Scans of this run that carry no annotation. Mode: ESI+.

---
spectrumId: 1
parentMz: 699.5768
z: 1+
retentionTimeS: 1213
mzs: [80.9981,83.0601,95.1070,135.1331,149.1000,167.0141,184.1000,221.0901,222.0890,224.9660,225.7951,226.1050,239.0000,240.2090,247.2170,265.3170,295.0090,296.1550,299.0110,300.0350,339.2631,339.9061,358.0460,369.1761,370.1850,381.3080,441.2061,603.5520]
intensities: [26,34,34,24,42,33,57,70,31,57,22,23,108,28,33,76,29,40,37,57,999,57,23,35,27,71,21,635]

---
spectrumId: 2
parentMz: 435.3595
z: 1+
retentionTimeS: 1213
mzs: [56.9680,69.0140,70.9741,80.9601,95.0080,96.9970,98.9930,102.0220,107.0980,111.0991,119.0721,121.1090,123.0291,133.1560,148.8961,189.1401,199.0480,202.1070,284.2130,285.1090,323.1371,335.0500,340.1190,375.2810,379.3600,389.3250,399.2420,417.1970]
intensities: [215,127,219,198,73,125,999,176,78,89,115,107,211,176,146,83,155,228,77,126,263,159,75,126,818,86,76,114]

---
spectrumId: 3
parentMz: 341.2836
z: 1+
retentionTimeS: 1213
mzs: [54.9570,56.9991,66.9960,69.0900,70.9940,71.9871,73.0950,81.0340,83.0440,91.0950,95.0790,97.1030,98.9960,109.0210,121.1150,123.0470,137.1521,140.0690,177.1131,215.1420,229.0950,243.0000,267.1500,284.1991,285.2480,299.0591,323.1630,325.0121]
intensities: [133,532,109,114,437,274,746,241,166,684,234,123,999,157,70,98,58,51,60,50,88,54,68,50,190,61,174,244]

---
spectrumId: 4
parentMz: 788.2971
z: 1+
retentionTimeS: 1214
mzs: [69.1021,71.0130,74.0040,83.0640,85.0451,95.0161,98.0890,112.0641,125.0830,126.0670,140.0690,154.0641,168.0421,183.9651,268.3270,294.2670,310.1070,311.3050,312.2870,490.0040,533.9980,632.1930,646.2000,660.1661,674.2030,702.1900,728.3260,772.3320]
intensities: [117,51,45,163,35,33,35,26,26,27,40,43,25,79,301,302,51,243,255,999,516,26,46,32,45,27,54,365]

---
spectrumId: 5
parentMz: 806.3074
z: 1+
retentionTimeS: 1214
mzs: [71.0160,81.0821,82.0071,83.1181,84.0820,86.1170,95.0820,96.0950,109.1361,123.0050,124.1040,137.0380,181.1320,183.9711,185.2040,198.1920,250.2340,311.1720,423.1960,441.2461,490.0470,490.4810,491.1291,534.0891,574.1980,624.7900,772.3540,789.1940]
intensities: [92,437,145,77,118,72,791,355,129,99,108,77,121,999,90,168,90,97,84,201,356,102,416,193,90,79,177,137]

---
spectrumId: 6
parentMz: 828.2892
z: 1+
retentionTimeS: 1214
mzs: [80.9010,124.9840,183.8290,184.1330,435.1151,441.2910,557.1000,569.9870,571.0931,584.1750,584.5250,585.0870,586.0160,598.4660,599.3920,600.1810,611.9570,613.0430,614.3660,625.9860,627.1340,669.3090,670.1510,698.1281,699.1921,700.0300,727.4060,811.3831]
intensities: [30,27,53,179,27,42,45,38,58,30,24,38,26,38,23,35,40,31,44,27,79,45,32,441,999,45,27,105]

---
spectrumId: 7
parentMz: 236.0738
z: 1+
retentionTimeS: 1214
mzs: [55.9821,56.9631,57.9510,58.9790,71.0551,77.0540,95.0510,102.0540,104.1080,104.9780,109.1250,121.1491,123.0730,123.8661,133.0081,135.1110,140.9680,148.1181,159.1661,162.0800,163.9460,179.1091,180.0451,192.0360,207.9860,218.0300,219.0551]
intensities: [82,337,87,41,47,109,484,33,130,62,22,27,23,59,100,30,483,27,24,23,21,98,275,35,44,40,999]

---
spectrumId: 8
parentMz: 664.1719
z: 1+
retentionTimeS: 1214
mzs: [112.0441,168.1400,184.1180,358.0800,385.6761,401.3760,412.4490,412.8051,413.9241,427.7540,454.6740,455.9780,456.3060,470.7650,471.1530,484.7570,497.0930,497.7110,498.1140,498.6890,511.8380,512.8550,526.9880,538.9030,539.8740,579.7720,621.8950,647.5760]
intensities: [58,999,140,60,99,67,64,81,177,165,75,220,73,265,96,91,68,281,183,92,185,650,145,64,762,57,623,61]

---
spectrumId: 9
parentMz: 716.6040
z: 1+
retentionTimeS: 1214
mzs: [95.0440,96.9910,183.9780,265.1901,339.3110,357.7381,373.6891,381.1010,384.8930,385.9861,399.7210,426.8021,427.9040,442.4800,469.8361,484.7860,511.9391,515.8450,516.6531,523.0941,544.0740,564.9080,565.9351,579.8840,592.6130,592.9950,603.5840,716.5961]
intensities: [45,29,100,110,999,60,27,64,31,70,30,31,104,40,60,26,118,22,31,25,32,22,34,79,22,22,489,93]

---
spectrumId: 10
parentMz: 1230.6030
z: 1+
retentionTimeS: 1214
mzs: [141.0020,239.9430,257.0400,273.2000,319.1170,339.2331,373.0820,386.2060,441.2901,466.3890,531.7360,539.9870,544.3220,568.0020,607.1390,610.1800,622.6090,659.0110,676.7440,703.5230,811.1750,812.3401,812.7620,813.2760,828.6291,840.4070,866.2080,1099.2950]
intensities: [36,116,58,48,43,37,36,47,740,36,62,49,39,57,66,59,46,67,49,54,63,999,50,63,42,44,43,47]

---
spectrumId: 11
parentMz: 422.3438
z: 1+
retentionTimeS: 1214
mzs: [56.9600,57.9701,69.0770,71.0301,72.0600,84.1200,88.9931,109.0930,113.1071,121.0541,127.0320,138.1240,148.9061,150.0130,150.9980,151.8990,156.0710,171.0840,173.2081,179.1231,184.2201,202.1550,217.0600,218.1290,296.3191,314.3101,344.9690,404.2720]
intensities: [340,46,62,406,97,26,999,663,66,39,122,65,240,117,135,28,77,41,31,82,28,43,72,124,109,319,30,229]

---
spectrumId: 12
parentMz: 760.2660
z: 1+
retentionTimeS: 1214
mzs: [71.0080,73.0751,80.9770,86.0730,95.0361,109.0240,141.9761,169.0540,184.0950,185.1290,185.9600,221.1360,238.2300,239.1931,282.1681,285.1081,298.9780,300.0250,301.0390,341.2111,358.8221,361.0710,429.0730,470.7371,504.9580,527.8531,555.1110,622.2990]
intensities: [41,28,38,29,121,37,33,58,999,89,32,28,43,323,305,28,104,44,89,34,57,39,27,34,27,34,49,34]

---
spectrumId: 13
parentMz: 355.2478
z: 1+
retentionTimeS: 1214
mzs: [57.0090,59.9790,67.0080,71.0630,73.0431,81.0220,82.9510,85.0690,88.0570,91.0581,95.0250,97.0440,109.1230,113.0180,123.1340,135.1660,137.1050,146.9971,149.1000,165.0021,179.0650,221.1421,249.1720,267.1080,269.0600,285.0041,299.2650,337.1920]
intensities: [168,67,211,67,690,49,40,126,33,709,125,44,52,112,52,40,37,43,56,45,34,41,60,94,201,999,36,44]

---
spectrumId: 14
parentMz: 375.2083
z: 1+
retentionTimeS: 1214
mzs: [263.0601,319.1620]
intensities: [630,999]

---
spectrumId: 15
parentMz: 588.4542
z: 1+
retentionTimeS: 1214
mzs: [85.1070,88.0060,197.1281,215.1070,218.8421,245.9460,285.0341,313.3620,375.1541,376.0821,385.8930,419.9561,431.3600,441.3911,447.4030,457.2881,458.0620,459.1441,469.2710,476.2660,487.1800,487.4830,496.3330,514.3951,515.4350,532.2211,560.3440,570.5330]
intensities: [368,188,210,224,166,239,401,248,319,304,176,186,999,236,170,183,391,369,166,219,563,486,174,389,350,229,173,402]

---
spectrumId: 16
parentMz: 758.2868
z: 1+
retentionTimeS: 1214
mzs: [86.0090,148.8690,167.1130,184.0710,221.1430,225.0881,237.1220,239.0770,281.1381,284.8931,299.1300,354.8380,355.1411,357.1270,358.9240,384.9280,415.0471,426.7610,429.1220,441.8590,468.8950,475.9710,503.1670,510.7921,519.9660,526.0180,553.0250,557.9570]
intensities: [56,30,31,999,31,27,34,61,41,29,226,37,81,23,75,42,101,62,53,26,45,204,27,58,149,44,67,21]

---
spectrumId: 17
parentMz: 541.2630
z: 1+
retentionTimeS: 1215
mzs: [81.0090,101.9150,123.0800,124.1631,132.9200,202.1730,223.0650,271.1021,272.0690,282.8370,283.2631,284.2040,284.9531,302.0290,327.2061,340.3100,341.2900,354.8140,358.9850,369.2461,398.2740,414.9520,429.1850,439.2830,457.1280,485.2570,485.6651,513.2500]
intensities: [67,39,167,87,28,35,27,72,60,25,120,157,38,35,39,442,999,34,32,27,52,30,64,27,27,165,26,38]

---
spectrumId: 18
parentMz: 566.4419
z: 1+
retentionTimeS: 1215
mzs: [80.9690,123.0650,142.0850,283.3300,300.0660,340.3040,366.2930,425.4300,507.4980,510.2610,530.5510,548.5970]
intensities: [33,168,27,180,21,999,71,57,25,24,28,26]

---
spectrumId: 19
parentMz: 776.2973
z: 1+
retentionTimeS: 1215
mzs: [184.0431,222.9980,299.0590,355.0310,356.8781,358.9970,384.7640,399.7020,400.7701,426.8080,429.2160,441.8181,442.8260,468.8570,483.9020,495.9160,510.9470,514.6790,515.0421,516.0240,527.2330,542.9080,552.9211,564.8710,578.8740,591.9840,605.9860,716.0071]
intensities: [219,192,202,642,210,263,403,201,154,543,116,292,114,594,311,108,999,240,330,99,103,529,169,193,453,306,444,627]

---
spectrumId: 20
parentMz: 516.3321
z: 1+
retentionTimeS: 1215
mzs: [85.1140,88.0450,102.0981,119.1050,133.0230,135.1600,174.1670,202.9230,327.0050,385.4520,387.1911,402.2640,403.2680,404.2280,414.3020,443.3150,458.3660,459.2340,459.6810,460.3420,499.3190]
intensities: [45,30,303,110,28,31,80,37,20,25,31,31,82,188,55,143,39,267,72,999,117]

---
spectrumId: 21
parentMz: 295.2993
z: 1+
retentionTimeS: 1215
mzs: [56.9310,73.0281,91.0451,225.0510,226.9991]
intensities: [52,207,198,999,160]

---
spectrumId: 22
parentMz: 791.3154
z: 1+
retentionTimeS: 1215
mzs: [70.9870,73.9390,81.0320,83.0370,84.1000,84.9980,97.0370,98.0701,111.1010,184.1311,210.0941,269.2801,294.2851,295.3340,312.2551,313.1771,441.3090,490.0830,490.7510,491.1260,534.0150,534.6740,535.0690,675.2590,689.2311,703.3141,731.2700,773.2520]
intensities: [171,166,110,238,79,148,318,161,184,185,75,378,100,435,231,154,67,999,259,477,501,160,257,85,118,149,75,771]

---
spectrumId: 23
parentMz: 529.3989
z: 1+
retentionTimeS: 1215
mzs: [86.0920,102.0940,105.0980,184.0430,185.0680,369.3310,401.3030,457.3701,495.3521,512.3770,512.8680,513.3940]
intensities: [29,22,124,591,157,53,56,966,33,147,26,999]

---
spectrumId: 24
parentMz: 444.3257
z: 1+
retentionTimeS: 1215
mzs: [56.9781,71.0181,121.0730,139.0820,151.0611,185.1131,203.1541,203.8200,238.9530,315.2320,388.2770]
intensities: [77,119,54,139,22,270,999,25,22,31,31]

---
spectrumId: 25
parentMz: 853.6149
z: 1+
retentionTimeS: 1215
mzs: [81.0430,86.1081,98.9180,102.1350,115.0680,123.0790,124.1050,138.1701,159.0100,184.0301,202.1230,216.1420,217.0270,227.0221,283.2430,283.8351,325.2090,356.3820,357.3200,438.6610,441.2740,539.2070,570.3560,627.1530,639.5000,640.1480,653.6160,721.7521]
intensities: [64,47,39,45,47,269,69,40,65,237,119,999,28,37,451,62,29,249,33,38,163,39,46,50,855,62,31,41]

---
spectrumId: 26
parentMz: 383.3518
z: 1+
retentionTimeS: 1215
mzs: [54.9240,57.0310,67.0040,68.9721,70.9670,83.1080,85.0530,95.0711,97.1340,99.1221,109.0740,111.0431,113.0810,133.0481,135.0540,137.1721,145.0760,163.0750,197.0460,212.9600,215.1500,267.2560,285.2551,323.2711,327.1610,355.3950,355.8350,365.3210]
intensities: [134,999,169,382,827,603,602,700,438,173,438,272,107,145,106,177,93,127,165,239,105,201,120,94,386,135,167,396]

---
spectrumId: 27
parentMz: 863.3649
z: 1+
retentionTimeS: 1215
mzs: [73.9760,81.0210,164.1081,183.9800,307.3701,310.0440,311.3720,405.4901,424.6980,440.8070,441.4720,442.4120,443.2070,449.5461,468.0350,490.0921,516.1200,522.2000,524.6620,537.8460,540.0330,629.1080,662.6891,747.9890,772.0670,772.4250,828.6820,845.3541]
intensities: [626,250,511,916,449,285,253,327,245,335,999,418,311,250,253,362,346,271,222,216,212,397,364,319,300,318,222,255]

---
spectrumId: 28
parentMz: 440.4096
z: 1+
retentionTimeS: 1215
mzs: [56.9730,70.9640,83.0591,85.0130,88.9941,95.0350,123.0270,127.0280,133.0881,138.1230,145.1550,151.1291,184.0081,191.1450,198.0170,216.1280,245.1561,283.2510,298.1900,300.3141,333.1680,340.1680,340.8060,356.9641,380.2711,384.2340,387.4050,416.1180]
intensities: [107,157,101,213,118,157,370,211,100,96,203,102,134,278,135,327,99,265,303,177,102,999,111,114,289,268,92,97]

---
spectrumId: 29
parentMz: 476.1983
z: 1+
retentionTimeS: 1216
mzs: [81.0201,88.0770,123.1031,142.0730,149.0290,150.1261,167.0390,184.0590,202.0450,222.0430,223.0270,223.9630,224.9840,226.0400,227.1360,228.0891,239.1731,239.8940,241.0570,297.1750,298.0440,299.0651,301.0710,302.0070,334.7990,372.1000,423.2671,433.4401]
intensities: [186,339,285,999,304,209,272,189,300,292,433,196,260,255,241,257,213,307,360,341,370,231,363,264,322,518,347,202]

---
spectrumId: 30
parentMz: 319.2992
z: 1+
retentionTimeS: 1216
mzs: [55.0000,57.0650,66.9340,68.9860,71.0331,83.0750,85.0790,93.0840,95.1231,97.0311,98.9921,109.0600,123.0141,135.0021,137.0680,149.1310,151.0781,161.0761,163.0370,165.2150,177.1570,259.0460,263.1100,263.7261,301.2410]
intensities: [23,157,36,28,22,32,25,24,104,36,24,49,47,24,33,46,32,20,36,22,40,32,999,29,39]

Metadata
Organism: Homo sapiens
Instrument: Orbitrap Eclipse
This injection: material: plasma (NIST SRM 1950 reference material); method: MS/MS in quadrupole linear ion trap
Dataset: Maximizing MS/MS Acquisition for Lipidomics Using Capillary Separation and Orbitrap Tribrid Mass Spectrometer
